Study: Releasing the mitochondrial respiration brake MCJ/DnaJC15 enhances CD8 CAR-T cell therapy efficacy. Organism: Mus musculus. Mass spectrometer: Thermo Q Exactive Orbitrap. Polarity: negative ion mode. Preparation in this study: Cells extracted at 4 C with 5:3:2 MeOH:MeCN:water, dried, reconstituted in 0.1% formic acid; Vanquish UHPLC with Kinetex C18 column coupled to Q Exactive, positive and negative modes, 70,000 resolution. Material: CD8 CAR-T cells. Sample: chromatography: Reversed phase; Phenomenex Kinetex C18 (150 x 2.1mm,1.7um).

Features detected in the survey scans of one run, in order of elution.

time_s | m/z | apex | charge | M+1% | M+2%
127 | 225.025 | 6.0e5 | - | - | -
127 | 812.539 | 3.5e5 | - | - | -
127 | 535.349 | 3.2e5 | 1 | 26 | -
127 | 247.134 | 2.5e5 | - | - | -
127 | 224.166 | 2.1e5 | - | - | -
127 | 285.065 | 1.7e5 | - | - | -
127 | 235.170 | 1.6e5 | - | - | -
127 | 479.320 | 1.3e5 | - | - | -
127 | 97.328 | 1.3e5 | - | - | -
127 | 745.503 | 1.2e5 | - | - | -
127 | 163.076 | 1.1e5 | - | - | -
127 | 589.335 | 1.0e5 | - | - | -
127 | 349.202 | 7.9e4 | - | - | -
127 | 139.040 | 7.8e4 | - | - | -
127 | 155.071 | 7.6e4 | - | - | -
127 | 559.440 | 5.6e5 | 1 | 34 | -
127 | 407.266 | 4.7e5 | - | - | -
127 | 778.503 | 3.4e5 | - | - | -
127 | 722.513 | 2.5e5 | - | - | -
127 | 798.955 | 2.0e5 | - | - | -
127 | 391.234 | 1.6e5 | - | - | -
127 | 842.591 | 1.4e5 | - | - | -
127 | 865.564 | 1.3e5 | - | - | -
127 | 884.530 | 1.3e5 | - | - | -
127 | 535.403 | 9.9e4 | - | - | -
127 | 726.544 | 9.4e4 | - | - | -
127 | 585.328 | 9.3e4 | - | - | -
127 | 503.286 | 8.2e4 | - | - | -
127 | 371.138 | 3.5e5 | - | - | -
127 | 195.139 | 2.9e5 | - | - | -
127 | 635.471 | 2.4e5 | - | - | -
127 | 429.249 | 1.2e5 | - | - | -
127 | 457.281 | 1.0e5 | - | - | -
128 | 180.067 | 6.0e5 | - | - | -
128 | 443.196 | 2.6e5 | - | - | -
128 | 367.161 | 2.1e5 | - | - | -
128 | 179.108 | 1.9e5 | - | - | -
128 | 366.163 | 1.8e5 | - | - | -
128 | 838.557 | 1.8e5 | - | - | -
128 | 850.545 | 1.5e5 | - | - | -
128 | 295.192 | 1.2e5 | - | - | -
128 | 912.562 | 1.2e5 | - | - | -
128 | 820.513 | 1.0e5 | - | - | -
128 | 219.088 | 1.0e5 | - | - | -
128 | 805.579 | 8.9e4 | - | - | -
128 | 845.610 | 8.7e4 | - | - | -
128 | 331.249 | 8.4e4 | - | - | -
128 | 831.595 | 8.3e4 | - | - | -
128 | 525.310 | 7.9e4 | - | - | -
128 | 385.260 | 1.7e5 | - | - | -
128 | 447.171 | 1.4e5 | - | - | -
128 | 287.186 | 1.3e5 | - | - | -
128 | 199.170 | 1.2e5 | - | - | -
128 | 401.255 | 1.1e5 | - | - | -
128 | 709.449 | 9.4e4 | - | - | -
128 | 900.560 | 9.1e4 | - | - | -
128 | 299.259 | 6.5e4 | - | - | -
128 | 326.077 | 5.2e5 | - | - | -
128 | 389.292 | 3.9e5 | - | - | -
128 | 343.089 | 3.7e5 | - | - | -
128 | 341.233 | 3.1e5 | - | - | -
128 | 818.535 | 1.7e5 | - | - | -
128 | 205.123 | 1.5e5 | - | - | -
128 | 253.051 | 1.1e5 | - | - | -
128 | 299.150 | 1.1e5 | - | - | -
128 | 405.249 | 8.3e4 | - | - | -
128 | 351.217 | 1.8e5 | - | - | -
128 | 97.328 | 1.7e5 | - | - | -
128 | 748.528 | 1.2e5 | - | - | -
128 | 369.228 | 9.3e4 | - | - | -
128 | 700.529 | 7.9e4 | - | - | -
129 | 437.241 | 5.1e5 | - | - | -
129 | 410.222 | 3.2e5 | - | - | -
129 | 311.186 | 1.5e5 | - | - | -
129 | 861.550 | 1.5e5 | - | - | -
129 | 604.462 | 1.5e5 | - | - | -
129 | 742.539 | 1.2e5 | - | - | -
129 | 412.219 | 1.2e5 | - | - | -
129 | 329.270 | 1.1e5 | - | - | -
129 | 281.249 | 1.1e5 | - | - | -
129 | 219.103 | 1.1e5 | - | - | -
129 | 373.045 | 7.9e4 | - | - | -
129 | 173.118 | 6.8e4 | - | - | -
129 | 520.304 | 6.7e4 | - | - | -
129 | 267.197 | 2.1e5 | - | - | -
129 | 222.077 | 1.9e5 | - | - | -
129 | 408.269 | 1.2e5 | - | - | -
129 | 883.553 | 1.1e5 | - | - | -
129 | 383.244 | 1.1e5 | - | - | -
129 | 266.148 | 1.0e5 | - | - | -
129 | 459.203 | 1.8e5 | - | - | -
129 | 379.066 | 1.2e5 | - | - | -
129 | 143.071 | 8.9e4 | - | - | -
130 | 468.290 | 4.5e5 | - | - | -
130 | 473.218 | 3.9e5 | 1 | 41 | -
130 | 357.228 | 2.1e5 | - | - | -
130 | 415.270 | 1.8e5 | - | - | -
130 | 698.513 | 1.3e5 | - | - | -
130 | 441.286 | 1.0e5 | - | - | -
130 | 228.169 | 9.6e4 | - | - | -
130 | 585.328 | 9.3e4 | - | - | -
130 | 215.092 | 8.6e4 | - | - | -
130 | 436.272 | 8.5e4 | - | - | -
130 | 540.331 | 8.0e4 | - | - | -
130 | 169.123 | 1.8e5 | - | - | -
130 | 438.244 | 1.2e5 | - | - | -
130 | 93.824 | 1.2e5 | - | - | -
130 | 258.052 | 1.1e5 | - | - | -
130 | 404.255 | 7.0e4 | - | - | -
130 | 145.965 | 5.6e4 | - | - | -
130 | 375.277 | 2.9e5 | - | - | -
130 | 297.207 | 2.3e5 | - | - | -
130 | 97.328 | 2.0e5 | - | - | -
130 | 574.451 | 1.4e5 | - | - | -
130 | 805.522 | 1.1e5 | - | - | -
130 | 743.459 | 1.0e5 | - | - | -
130 | 228.991 | 8.4e4 | - | - | -
130 | 299.223 | 3.4e5 | - | - | -
130 | 263.165 | 2.2e5 | - | - | -
130 | 374.291 | 2.0e5 | - | - | -
130 | 242.082 | 1.4e5 | - | - | -
130 | 371.066 | 1.4e5 | - | - | -
130 | 618.480 | 1.3e5 | - | - | -
130 | 367.250 | 1.1e5 | - | - | -
130 | 309.171 | 1.0e5 | - | - | -
130 | 273.171 | 8.7e4 | - | - | -
130 | 445.281 | 8.0e4 | - | - | -
131 | 360.275 | 2.3e5 | - | - | -
131 | 303.160 | 1.4e5 | - | - | -
131 | 790.560 | 9.1e4 | - | - | -
131 | 914.577 | 7.2e4 | - | - | -
131 | 327.081 | 6.4e4 | - | - | -
131 | 243.160 | 5.9e5 | - | - | -
131 | 194.082 | 5.2e5 | - | - | -
131 | 319.192 | 4.5e5 | - | - | -
131 | 353.207 | 3.5e5 | - | - | -
131 | 354.203 | 2.1e5 | - | - | -
131 | 561.401 | 1.6e5 | - | - | -
131 | 181.123 | 1.1e5 | - | - | -
131 | 241.181 | 6.1e5 | 1 | 21 | -
131 | 253.181 | 3.2e5 | - | - | -
131 | 435.239 | 2.6e5 | - | - | -
131 | 91.022 | 2.6e5 | - | - | -
131 | 371.244 | 2.5e5 | - | - | -
131 | 233.155 | 2.0e5 | - | - | -
131 | 804.519 | 1.9e5 | - | - | -
131 | 407.283 | 1.6e5 | - | - | -
131 | 335.223 | 1.3e5 | - | - | -
131 | 245.155 | 8.9e4 | - | - | -
131 | 417.268 | 2.9e5 | - | - | -
131 | 179.144 | 2.8e5 | - | - | -
131 | 796.513 | 1.1e5 | - | - | -
131 | 390.296 | 1.0e5 | - | - | -
131 | 289.087 | 9.8e4 | - | - | -
131 | 301.239 | 8.2e4 | - | - | -
131 | 279.124 | 7.5e4 | - | - | -
131 | 773.516 | 7.1e4 | - | - | -
132 | 585.492 | 2.6e5 | 1 | 36 | -
132 | 329.233 | 2.5e5 | - | - | -
132 | 361.278 | 2.4e5 | - | - | -
132 | 297.244 | 1.2e5 | - | - | -
132 | 365.233 | 1.1e5 | - | - | -
132 | 279.139 | 9.1e4 | - | - | -
132 | 427.201 | 8.3e4 | - | - | -
132 | 181.051 | 8.3e4 | - | - | -
132 | 521.387 | 2.3e5 | - | - | -
132 | 404.328 | 2.2e5 | - | - | -
132 | 279.160 | 2.0e5 | - | - | -
132 | 404.292 | 2.0e5 | - | - | -
132 | 588.467 | 1.6e5 | - | - | -
132 | 464.331 | 1.5e5 | - | - | -
132 | 387.275 | 1.2e5 | - | - | -
132 | 391.270 | 1.2e5 | - | - | -
132 | 393.312 | 1.2e5 | - | - | -
132 | 390.329 | 1.1e5 | - | - | -
132 | 880.556 | 7.4e4 | - | - | -
132 | 82.041 | 6.3e4 | - | - | -
132 | 231.139 | 1.5e5 | - | - | -
132 | 134.047 | 1.1e5 | - | - | -
132 | 377.254 | 1.0e5 | - | - | -
132 | 757.438 | 1.3e5 | - | - | -
132 | 355.249 | 1.1e5 | - | - | -
132 | 293.176 | 1.0e5 | - | - | -
132 | 297.134 | 1.0e5 | - | - | -
132 | 327.254 | 1.0e5 | - | - | -
132 | 805.579 | 7.5e4 | - | - | -
133 | 91.022 | 5.2e5 | - | - | -
133 | 426.877 | 5.0e5 | - | - | -
133 | 316.908 | 3.4e5 | - | - | -
133 | 403.252 | 2.7e5 | - | - | -
133 | 478.873 | 1.7e5 | - | - | -
133 | 493.867 | 1.0e5 | - | - | -
133 | 474.879 | 5.1e5 | - | - | -
133 | 432.868 | 3.2e5 | - | - | -
133 | 426.188 | 3.0e5 | - | - | -
133 | 309.207 | 2.9e5 | - | - | -
133 | 193.123 | 2.8e5 | - | - | -
133 | 488.895 | 2.8e5 | - | - | -
133 | 490.892 | 2.5e5 | - | - | -
133 | 381.195 | 1.9e5 | - | - | -
